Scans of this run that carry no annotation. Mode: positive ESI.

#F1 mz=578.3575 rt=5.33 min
ms2 = [(106.041,2),(109.100,4),(120.075,3),(135.076,3),(163.068,3),(207.125,4),(212.097,4),(230.188,3),(247.152,2),(250.140,3),(250.166,3),(263.162,8),(267.113,3),(275.078,5),(337.105,9),(342.252,2),(355.260,3),(365.131,7),(371.246,3),(385.217,3),(424.161,3),(431.232,3),(433.270,4),(447.290,7),(461.214,3),(467.234,2),(473.311,3),(479.162,2),(486.742,3),(490.262,3),(505.331,100),(506.335,35),(507.343,5),(541.182,3),(561.329,3),(578.358,77)]

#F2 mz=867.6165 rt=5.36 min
ms2 = [(116.067,7),(209.074,6),(261.166,6),(263.182,6),(291.130,6),(291.164,6),(293.069,7),(338.096,7),(353.663,6),(383.196,8),(384.280,6),(386.120,7),(388.251,6),(394.282,8),(403.070,7),(416.706,9),(427.202,7),(427.251,6),(445.232,9),(445.299,100),(446.263,7),(446.301,20),(447.305,14),(471.326,6),(485.170,7),(513.156,7),(524.301,8),(529.226,7),(535.318,6),(540.136,7),(540.280,7),(546.202,10),(554.283,7),(585.338,11),(634.278,8),(758.958,9)]

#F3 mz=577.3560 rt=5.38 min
ms2 = [(107.077,9),(113.090,9),(120.075,16),(175.060,9),(176.108,11),(176.153,8),(188.078,8),(188.138,11),(240.145,8),(263.164,8),(264.138,12),(266.077,10),(275.200,11),(289.185,18),(290.249,9),(307.146,12),(323.167,15),(337.106,54),(338.100,16),(340.225,8),(345.683,8),(351.172,12),(351.198,9),(364.686,8),(365.137,35),(415.137,10),(438.348,7),(454.250,9),(457.329,9),(505.326,27),(507.356,9),(541.199,9),(557.380,8),(558.300,8),(575.350,14),(577.354,100)]

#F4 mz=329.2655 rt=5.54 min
ms2 = [(83.072,3),(93.066,3),(95.080,5),(105.029,100),(108.084,3),(110.067,2),(119.083,2),(121.110,2),(129.071,3),(139.069,2),(139.104,3),(149.057,85),(168.096,4),(182.077,3),(185.163,3),(194.087,5),(197.012,3),(199.154,2),(207.088,4),(208.102,8),(209.101,5),(212.078,3),(221.102,2),(222.066,3),(222.112,3),(224.087,3),(225.113,3),(227.103,2),(229.104,3),(235.116,3),(235.132,3),(238.108,12),(247.112,2),(251.097,3),(289.164,3),(298.139,4)]

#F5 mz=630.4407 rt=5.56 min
ms2 = [(103.069,8),(107.085,6),(115.072,5),(117.089,8),(131.066,100),(132.070,10),(139.104,5),(157.103,6),(161.116,5),(169.111,4),(175.127,14),(177.054,4),(181.117,5),(189.109,11),(219.217,5),(226.179,4),(227.088,4),(229.138,5),(233.169,6),(247.158,6),(284.153,7),(285.065,6),(287.170,4),(291.217,7),(293.212,5),(337.111,5),(372.242,5),(378.781,4),(399.151,4),(400.694,4),(409.221,4),(417.288,5),(452.148,7),(507.721,5),(533.239,5),(570.799,5)]

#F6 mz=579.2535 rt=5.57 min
ms2 = [(96.089,4),(122.102,5),(134.087,5),(148.073,5),(171.087,5),(177.008,4),(185.090,4),(212.142,5),(229.180,4),(248.085,5),(260.269,5),(263.160,8),(265.139,59),(267.168,5),(292.014,6),(293.204,4),(299.233,4),(303.112,4),(318.226,4),(320.256,5),(329.096,6),(337.101,100),(338.100,15),(339.107,7),(339.669,5),(341.226,5),(365.141,7),(369.349,5),(371.848,6),(389.090,5),(404.273,4),(463.357,5),(465.164,7),(479.301,4),(577.269,4),(577.306,7)]

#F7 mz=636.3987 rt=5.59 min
ms2 = [(122.102,2),(149.128,2),(159.114,2),(205.153,2),(231.121,2),(233.075,3),(264.140,2),(319.191,6),(322.139,2),(323.175,2),(336.176,3),(336.983,3),(337.106,6),(340.727,2),(346.132,3),(346.998,2),(355.088,2),(365.127,4),(366.139,2),(372.665,3),(379.229,2),(389.190,3),(389.248,2),(390.718,3),(443.151,4),(493.241,2),(559.085,2),(563.375,58),(564.380,12),(565.389,3),(566.378,4),(616.392,2),(619.080,2),(633.215,3),(633.406,2),(636.399,100)]

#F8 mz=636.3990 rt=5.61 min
ms2 = [(131.066,4),(149.127,4),(195.088,6),(197.072,4),(198.085,4),(208.120,4),(216.021,5),(225.153,5),(242.126,5),(246.048,4),(249.125,4),(251.164,5),(291.152,4),(323.139,7),(325.172,5),(337.103,10),(338.105,8),(351.182,4),(365.130,5),(366.236,4),(367.233,6),(374.259,5),(375.146,4),(403.234,4),(435.177,5),(447.298,5),(456.211,4),(563.376,80),(564.370,29),(565.381,8),(573.250,5),(575.119,4),(575.269,4),(579.177,4),(633.384,5),(636.400,100)]

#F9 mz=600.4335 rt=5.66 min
ms2 = [(180.099,100),(181.101,22),(182.105,3),(303.167,3),(304.172,3),(305.183,37),(306.185,14),(307.190,2),(357.276,13),(358.281,4),(415.281,5),(597.360,3),(598.374,2)]

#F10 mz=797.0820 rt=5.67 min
ms2 = [(306.188,5),(307.224,8),(309.239,5),(321.259,5),(337.103,5),(355.262,5),(357.277,100),(358.281,22),(359.292,5),(373.275,14),(375.284,8),(387.257,5),(388.181,5),(391.280,10),(409.294,9),(413.263,8),(415.281,47),(416.286,9),(424.147,5),(433.284,5),(449.265,5),(452.263,7),(453.324,6),(479.280,6),(480.293,6),(481.245,7),(520.516,6),(562.903,5),(591.291,5),(594.789,5),(614.447,7),(640.238,5),(745.861,5),(763.450,7),(793.560,6),(795.394,5)]

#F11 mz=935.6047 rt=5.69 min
ms2 = [(202.079,4),(313.150,9),(315.166,22),(316.165,4),(325.151,5),(326.153,3),(327.167,9),(617.328,61),(618.329,24),(619.344,100),(620.349,42),(621.354,8),(635.325,5),(636.327,6),(637.344,8),(638.343,4)]

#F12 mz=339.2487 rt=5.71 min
ms2 = [(93.077,6),(95.065,7),(105.032,11),(119.082,6),(120.075,9),(121.084,14),(134.086,6),(162.088,9),(163.071,9),(163.090,6),(178.051,7),(180.099,100),(181.104,25),(192.036,6),(200.155,7),(206.044,30),(216.052,13),(222.046,9),(224.057,22),(227.138,6),(233.139,6),(242.070,39),(243.065,9),(249.128,7),(258.066,9),(259.066,6),(259.085,11),(261.112,7),(282.033,7),(291.153,6),(313.112,7),(315.154,6),(321.223,7),(327.138,6),(332.138,6),(333.134,6)]

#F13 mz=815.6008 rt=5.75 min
ms2 = [(135.112,2),(147.113,3),(159.112,2),(161.128,4),(175.145,2),(195.135,2),(207.134,2),(221.151,4),(261.180,3),(309.256,4),(319.240,3),(321.256,3),(327.264,9),(328.269,2),(337.250,15),(338.251,5),(339.264,6),(355.261,23),(356.265,7),(357.275,100),(358.279,25),(359.284,4),(369.276,76),(370.279,19),(371.288,2),(373.271,31),(374.275,9),(375.287,9),(387.286,60),(388.291,14),(389.291,3),(391.281,16),(392.287,5),(405.297,3)]

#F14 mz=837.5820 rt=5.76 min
ms2 = [(355.260,3),(357.274,4),(369.273,6),(387.288,9),(388.289,2),(413.263,100),(414.268,27),(415.278,64),(416.280,13),(443.283,3),(445.290,100),(446.291,27),(447.298,6),(463.299,7),(620.910,4),(638.431,2),(645.944,2),(835.548,3),(837.582,5)]

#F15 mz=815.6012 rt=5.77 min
ms2 = [(135.112,3),(147.114,2),(159.109,3),(161.129,7),(175.143,2),(195.134,3),(209.153,2),(221.151,5),(243.204,3),(249.185,3),(293.245,5),(301.211,2),(309.256,6),(319.243,3),(327.230,3),(327.264,7),(337.250,18),(338.253,8),(339.267,5),(355.260,26),(356.267,9),(357.277,100),(358.280,23),(359.286,2),(369.277,87),(370.280,22),(371.288,3),(373.271,30),(374.275,15),(375.287,11),(387.286,68),(388.291,18),(389.275,3),(389.294,3),(391.281,25),(392.286,5)]

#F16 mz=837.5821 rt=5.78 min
ms2 = [(151.144,3),(162.132,4),(185.073,3),(187.141,3),(295.209,3),(331.221,3),(355.258,4),(369.257,4),(369.292,3),(373.275,3),(375.288,3),(392.294,3),(409.271,2),(411.251,3),(413.265,90),(414.267,21),(415.283,53),(416.281,23),(416.323,3),(424.731,2),(428.704,2),(431.289,3),(443.292,4),(444.284,2),(445.160,2),(445.293,100),(446.297,24),(447.295,6),(449.283,3),(450.238,3),(463.305,12),(507.214,3),(628.925,3),(786.022,2),(835.472,3),(837.588,4)]

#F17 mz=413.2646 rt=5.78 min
ms2 = [(95.081,9),(107.082,17),(109.095,7),(120.082,8),(123.110,8),(131.080,7),(135.113,7),(143.017,7),(145.102,7),(149.127,7),(155.005,6),(157.097,9),(169.087,7),(177.124,9),(177.162,8),(215.176,9),(217.156,7),(221.148,7),(225.178,8),(238.033,7),(241.196,11),(243.160,7),(244.237,7),(245.215,8),(251.094,7),(271.229,11),(320.176,8),(344.140,7),(351.301,7),(352.241,7),(357.284,17),(358.272,17),(393.214,17),(394.208,9),(395.303,9),(413.264,100)]

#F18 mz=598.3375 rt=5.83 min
ms2 = [(99.040,8),(135.112,6),(145.098,4),(159.109,5),(162.052,99),(163.052,12),(163.146,5),(175.035,4),(175.145,5),(179.157,5),(180.099,37),(181.122,8),(189.129,4),(190.046,83),(191.056,7),(192.054,5),(207.138,5),(208.057,100),(209.064,11),(247.138,5),(259.131,5),(285.069,5),(287.132,5),(303.170,11),(310.266,7),(328.149,5),(337.103,7),(337.251,9),(345.271,9),(355.260,16),(355.293,6),(357.279,6),(373.276,9),(411.214,5),(595.344,6),(596.327,5)]

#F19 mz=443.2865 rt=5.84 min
ms2 = [(81.029,3),(99.073,3),(119.081,4),(131.959,3),(133.095,3),(145.098,6),(153.098,3),(158.108,3),(161.137,3),(171.086,3),(171.115,4),(175.106,3),(177.125,3),(180.132,3),(185.135,3),(189.123,4),(201.100,3),(201.127,4),(213.160,3),(215.174,4),(235.102,9),(241.155,3),(243.068,3),(245.152,4),(249.156,3),(259.038,3),(271.203,3),(357.282,3),(361.113,3),(369.271,3),(371.210,4),(413.246,3),(425.280,6),(426.223,3),(431.233,5),(443.287,100)]

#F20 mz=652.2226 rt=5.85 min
ms2 = [(337.102,100),(337.232,41),(338.106,19),(338.237,10),(339.108,3)]

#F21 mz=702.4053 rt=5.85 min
ms2 = [(131.076,2),(163.072,14),(227.175,4),(229.150,8),(279.229,5),(287.173,7),(288.178,3),(325.142,2),(333.178,100),(334.184,26),(337.248,2),(360.190,2),(361.186,3),(365.133,4),(371.210,5),(402.238,4),(428.272,2),(446.258,3),(447.260,3),(474.258,13),(475.255,4),(587.343,5),(588.343,5),(589.371,3)]

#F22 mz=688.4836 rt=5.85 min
ms2 = [(83.078,5),(103.072,19),(116.079,5),(118.095,5),(131.067,100),(149.055,12),(156.132,5),(163.073,6),(171.101,6),(175.129,5),(189.106,13),(207.133,5),(247.156,19),(260.176,5),(265.156,8),(268.205,5),(283.156,6),(291.184,5),(334.160,5),(335.175,5),(337.109,12),(337.232,19),(338.243,5),(357.283,5),(369.265,15),(370.264,14),(371.267,6),(375.193,6),(377.221,8),(391.168,5),(423.213,5),(439.655,5),(601.200,6),(624.357,5),(672.509,6),(688.490,6)]

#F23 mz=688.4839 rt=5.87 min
ms2 = [(103.071,12),(117.087,7),(123.112,6),(131.066,100),(132.070,17),(142.080,7),(149.054,12),(158.117,7),(189.110,34),(213.096,6),(233.168,6),(247.152,14),(291.216,8),(293.251,12),(305.277,7),(320.670,7),(323.220,6),(337.223,12),(338.104,6),(344.207,7),(357.277,14),(365.135,6),(367.264,7),(369.254,9),(370.277,7),(371.214,9),(377.224,8),(384.232,6),(425.306,6),(427.270,6),(431.244,14),(445.287,8),(446.284,6),(475.792,7),(542.967,6),(605.428,6)]

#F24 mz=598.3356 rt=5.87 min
ms2 = [(86.056,3),(116.046,3),(135.111,3),(146.055,3),(147.100,3),(157.072,4),(162.052,100),(162.103,5),(163.054,11),(177.158,4),(180.097,28),(182.023,3),(183.092,3),(190.046,44),(191.050,15),(208.056,73),(209.059,9),(237.144,4),(279.104,3),(280.868,3),(301.209,4),(316.150,3),(335.171,4),(337.100,8),(353.220,4),(355.269,7),(357.286,3),(371.194,3),(374.271,3),(383.240,3),(388.746,3),(451.261,3),(456.069,4),(472.266,3),(515.268,3),(524.317,3)]

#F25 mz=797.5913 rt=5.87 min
ms2 = [(121.097,10),(127.043,9),(129.087,8),(156.087,9),(167.101,14),(195.066,9),(201.157,10),(227.178,7),(243.211,8),(257.061,9),(278.215,8),(293.243,32),(325.250,12),(337.104,9),(337.253,20),(343.260,94),(355.260,22),(357.243,8),(357.282,100),(358.278,32),(359.286,14),(361.272,13),(369.279,37),(370.282,26),(382.185,8),(387.291,41),(401.262,59),(402.262,19),(415.284,23),(416.280,12),(419.179,17),(426.189,11),(465.184,8),(486.215,9),(793.560,8),(794.540,10)]

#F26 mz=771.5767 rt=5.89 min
ms2 = [(147.113,2),(149.125,3),(181.119,4),(215.176,3),(221.146,3),(244.211,2),(261.220,2),(283.240,4),(293.244,10),(294.248,3),(315.226,5),(325.250,16),(326.255,5),(337.103,2),(339.269,4),(343.261,100),(344.263,16),(345.264,3),(355.267,2),(357.277,37),(358.280,12),(361.272,12),(362.276,7),(375.290,4)]

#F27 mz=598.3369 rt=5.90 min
ms2 = [(109.070,9),(147.109,8),(148.112,7),(162.006,9),(162.051,100),(163.078,10),(175.148,6),(180.098,11),(181.897,9),(190.048,55),(208.058,86),(208.108,8),(209.063,12),(211.117,6),(219.177,7),(232.167,7),(262.104,6),(318.145,9),(346.284,7),(355.254,7),(356.261,7),(358.279,9),(364.326,6),(366.128,11),(373.248,6),(373.274,6),(381.438,7),(395.226,7),(400.477,6),(413.255,7),(418.200,7),(425.214,9),(445.230,7),(541.227,9),(541.312,7),(596.366,9)]

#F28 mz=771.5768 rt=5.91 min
ms2 = [(95.081,16),(133.097,6),(137.127,10),(187.145,7),(194.055,6),(195.131,5),(243.207,10),(247.170,12),(261.217,7),(293.246,10),(294.242,17),(307.225,8),(315.228,24),(319.186,6),(325.250,34),(326.255,15),(333.229,6),(337.105,13),(337.196,7),(337.232,12),(339.270,7),(343.262,100),(344.262,18),(355.262,12),(357.275,44),(358.281,27),(359.289,8),(361.205,8),(361.273,22),(373.273,11),(376.295,6),(382.120,5),(387.675,5),(457.307,12),(519.246,5),(666.115,6)]

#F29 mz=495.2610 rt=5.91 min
ms2 = [(91.048,25),(105.066,9),(145.096,8),(160.083,9),(162.060,8),(164.921,14),(176.098,8),(180.115,8),(188.150,8),(190.122,11),(202.095,8),(220.128,8),(243.169,11),(270.140,8),(277.186,8),(286.142,8),(322.237,8),(327.189,10),(331.213,8),(334.186,9),(349.163,8),(379.249,10),(395.230,32),(396.230,10),(396.259,9),(413.234,66),(414.243,9),(431.246,100),(432.245,31),(433.272,15),(449.257,61),(450.254,14),(457.341,8),(467.264,67),(487.302,10),(495.259,10)]

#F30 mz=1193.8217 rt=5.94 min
ms2 = [(391.226,2),(409.168,5),(413.210,3),(413.264,100),(413.396,3),(414.272,15),(415.278,3),(431.271,6),(432.292,4),(474.264,3),(489.296,2),(509.315,2),(514.226,2),(799.359,3),(799.447,3),(800.472,2),(803.443,14),(803.541,88),(804.470,5),(804.549,46),(804.678,2),(805.422,4),(805.547,15),(806.595,2),(821.438,3),(881.580,3),(1155.023,2)]

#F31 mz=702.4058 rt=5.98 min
ms2 = [(116.065,3),(158.113,2),(163.072,8),(229.152,4),(287.174,8),(288.171,2),(333.178,100),(334.181,22),(361.172,3),(402.239,3),(428.252,3),(446.264,4),(447.266,3),(474.259,13),(475.260,2),(587.344,5)]

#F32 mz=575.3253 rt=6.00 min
ms2 = [(91.047,3),(116.064,4),(124.108,8),(158.092,10),(172.110,11),(186.085,2),(206.097,10),(207.100,3),(229.153,8),(230.157,3),(271.176,100),(272.180,22),(279.239,2),(299.172,40),(300.178,10),(301.181,3),(319.182,32),(320.187,4),(321.174,2),(337.103,7),(347.172,6),(365.134,7),(366.142,3),(377.720,2),(412.255,7)]

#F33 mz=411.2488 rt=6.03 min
ms2 = [(55.941,3),(107.087,4),(109.098,3),(116.066,3),(131.081,3),(145.095,3),(147.117,4),(150.097,3),(152.130,3),(155.029,3),(159.112,4),(168.045,3),(179.099,3),(185.129,4),(200.146,5),(206.133,3),(215.184,4),(228.972,3),(239.149,4),(244.173,3),(247.125,3),(265.064,3),(309.255,6),(335.183,3),(337.015,3),(355.256,4),(356.261,5),(360.295,3),(362.313,3),(366.128,3),(369.277,3),(374.267,3),(378.333,8),(379.302,3),(393.212,4),(411.250,100)]

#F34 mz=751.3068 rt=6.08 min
ms2 = [(337.099,3),(365.137,2),(437.135,2),(437.192,100),(438.195,25),(439.200,2)]

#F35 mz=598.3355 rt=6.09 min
ms2 = [(146.056,34),(147.061,2),(147.114,3),(162.051,100),(163.054,9),(174.050,3),(190.047,55),(191.050,3),(191.102,2),(207.136,2),(208.058,66),(209.062,8),(213.151,3),(227.176,3),(241.191,3),(245.146,7),(246.157,2),(247.163,3),(254.195,2),(259.172,3),(319.242,2),(337.101,3),(355.261,69),(356.264,20),(357.275,3),(373.270,2)]

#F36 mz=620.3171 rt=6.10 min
ms2 = [(124.079,4),(135.075,4),(139.151,4),(190.049,7),(208.059,9),(209.058,4),(210.066,5),(227.092,4),(230.039,100),(231.044,10),(231.110,4),(247.174,4),(305.203,6),(306.203,8),(307.102,4),(307.153,6),(307.218,4),(309.128,4),(315.201,4),(331.254,4),(337.083,4),(337.116,7),(355.273,5),(365.134,14),(367.250,4),(413.263,25),(414.267,10),(419.264,4),(424.177,4),(431.207,4),(443.126,4),(525.364,4),(540.386,4),(542.289,4),(595.273,4),(620.314,89)]

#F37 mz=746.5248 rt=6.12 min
ms2 = [(101.089,4),(114.087,4),(117.087,10),(118.994,5),(121.096,4),(125.097,4),(131.066,100),(132.073,8),(151.060,4),(151.143,4),(166.084,3),(175.131,4),(189.117,11),(219.153,5),(231.135,4),(233.175,8),(247.151,7),(257.186,4),(337.103,4),(348.117,4),(351.239,4),(363.244,4),(377.145,4),(381.343,4),(402.226,3),(429.762,5),(435.210,3),(437.194,14),(524.388,4),(533.308,4),(642.298,4),(676.263,4),(729.504,5),(730.479,4),(744.314,4),(746.523,11)]

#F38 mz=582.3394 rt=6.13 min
ms2 = [(99.075,4),(123.077,5),(145.058,5),(146.056,100),(147.060,12),(162.050,29),(164.917,4),(173.095,4),(174.052,47),(175.057,10),(190.046,11),(192.061,48),(192.120,4),(195.137,6),(208.057,20),(209.057,7),(243.156,4),(245.145,5),(247.175,5),(264.160,6),(265.175,4),(267.164,4),(288.211,4),(295.145,5),(326.247,4),(336.298,4),(337.105,25),(337.252,5),(338.099,9),(353.193,7),(355.259,24),(357.275,5),(376.214,5),(463.281,4),(477.582,6),(493.242,5)]

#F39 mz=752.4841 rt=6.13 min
ms2 = [(131.067,8),(133.090,4),(162.053,5),(181.102,4),(199.142,4),(204.088,5),(275.195,4),(321.210,4),(321.236,4),(337.104,10),(338.106,4),(365.140,9),(367.241,5),(382.184,4),(393.241,4),(393.690,5),(406.178,5),(411.057,5),(436.897,4),(437.192,51),(438.195,19),(456.188,4),(484.668,5),(495.186,4),(496.313,5),(523.268,4),(559.228,4),(559.904,4),(613.354,7),(675.283,4),(677.252,4),(679.458,14),(680.467,11),(686.884,4),(734.498,4),(752.485,100)]

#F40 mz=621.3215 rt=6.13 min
ms2 = [(162.054,3),(225.090,3),(230.039,100),(231.044,6),(248.058,4),(251.122,2),(264.979,2),(293.209,2),(305.209,4),(307.151,5),(337.105,2),(365.134,4),(366.132,2),(413.267,28),(414.263,3),(415.274,3),(422.754,2),(431.270,7),(619.379,3),(621.322,34)]

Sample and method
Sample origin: Mus musculus
Mass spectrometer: maXis
Strain: C57BL/6NHsd
Material: feces
Dataset: Letrozole Treated Mice Fecal Metabolome
